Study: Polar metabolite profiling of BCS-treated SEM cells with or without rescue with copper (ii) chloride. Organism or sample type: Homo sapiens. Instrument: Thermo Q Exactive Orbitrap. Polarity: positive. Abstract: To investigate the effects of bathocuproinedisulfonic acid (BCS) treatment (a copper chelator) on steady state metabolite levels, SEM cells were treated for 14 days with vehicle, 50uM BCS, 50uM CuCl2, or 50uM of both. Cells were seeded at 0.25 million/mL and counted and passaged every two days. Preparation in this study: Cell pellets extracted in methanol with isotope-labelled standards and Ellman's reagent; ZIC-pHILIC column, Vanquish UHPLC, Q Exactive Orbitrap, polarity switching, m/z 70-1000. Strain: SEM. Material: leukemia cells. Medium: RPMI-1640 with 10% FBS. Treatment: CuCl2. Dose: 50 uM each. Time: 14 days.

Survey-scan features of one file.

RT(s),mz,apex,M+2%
613,401.986,6.4e4,-
613,136.105,6.3e4,-
614,625.110,4.4e5,-
614,405.008,3.6e5,-
614,322.016,3.4e5,-
614,191.066,3.4e5,-
614,168.065,2.3e5,-
614,422.035,2.1e5,-
614,200.056,1.7e5,-
614,190.071,1.3e5,-
614,109.101,1.1e5,-
614,351.091,1.0e5,-
614,410.021,9.9e4,-
614,137.096,9.2e4,-
614,192.087,8.6e4,-
614,156.987,8.3e4,-
614,708.042,8.0e4,-
616,144.065,5.0e5,-
616,245.077,3.5e5,-
616,185.055,1.9e5,-
616,255.065,1.9e5,-
616,646.041,1.8e5,-
616,360.112,1.1e5,-
616,426.989,9.8e4,-
616,304.050,6.4e4,-
617,615.149,3.3e5,-
617,652.049,2.9e5,-
617,276.118,2.6e5,-
617,324.058,2.3e5,-
617,399.249,1.1e5,-
617,386.161,8.0e4,-
617,461.206,6.8e4,-
617,399.993,6.7e4,-
619,436.340,7.6e4,-
620,233.065,2.2e5,-
620,215.055,1.4e5,-
620,171.040,6.8e4,-
620,965.092,6.4e4,-
622,231.097,7.3e5,-
622,232.081,2.6e5,-
622,277.139,2.3e5,-
622,235.092,2.0e5,-
622,248.042,1.2e5,-
622,291.082,7.6e4,-
623,291.949,1.7e5,-
623,251.041,1.6e5,-
623,254.087,1.3e5,-
623,266.087,1.1e5,-
623,332.975,8.7e4,-
623,173.044,8.4e4,-
623,312.126,7.7e4,-
625,271.027,2.0e5,-
625,364.091,1.7e5,-
625,187.071,1.3e5,-
625,284.097,1.2e5,-
625,453.032,1.1e5,-
626,231.011,4.2e5,-
626,757.081,2.6e5,-
626,289.053,1.5e5,-
626,190.993,1.4e5,-
626,248.076,1.2e5,-
626,257.077,1.2e5,-
626,426.123,6.8e4,-
628,164.055,3.0e5,-
628,337.087,2.9e5,-
628,349.053,1.0e5,-
629,268.103,9.6e4,-
629,209.003,8.7e4,-
631,262.103,2.8e5,-
633,139.087,1.1e5,-
633,396.914,8.3e4,-
633,243.058,6.9e4,-
633,373.073,6.3e4,-
634,221.077,3.7e5,-
634,232.140,2.5e5,-
634,269.077,2.2e5,-
634,391.959,8.5e4,-
634,370.166,6.8e4,-
636,248.124,1.1e5,-
636,179.035,9.4e4,-
636,527.158,8.5e4,-
636,522.202,7.0e4,-
636,396.197,6.8e4,-
636,266.027,6.3e4,-
636,119.086,6.2e4,-
637,259.042,2.4e5,-
637,206.077,1.2e5,-
637,146.165,1.2e5,-
637,260.044,8.0e4,-
637,204.134,7.0e4,-
637,229.032,6.2e4,-
637,252.049,6.1e4,-
639,145.061,4.7e5,-
639,161.056,4.4e5,-
639,357.054,3.4e5,-
639,146.045,3.4e5,-
639,241.032,2.1e5,-
639,229.043,1.3e5,-
639,393.101,1.0e5,-
639,269.027,9.0e4,-
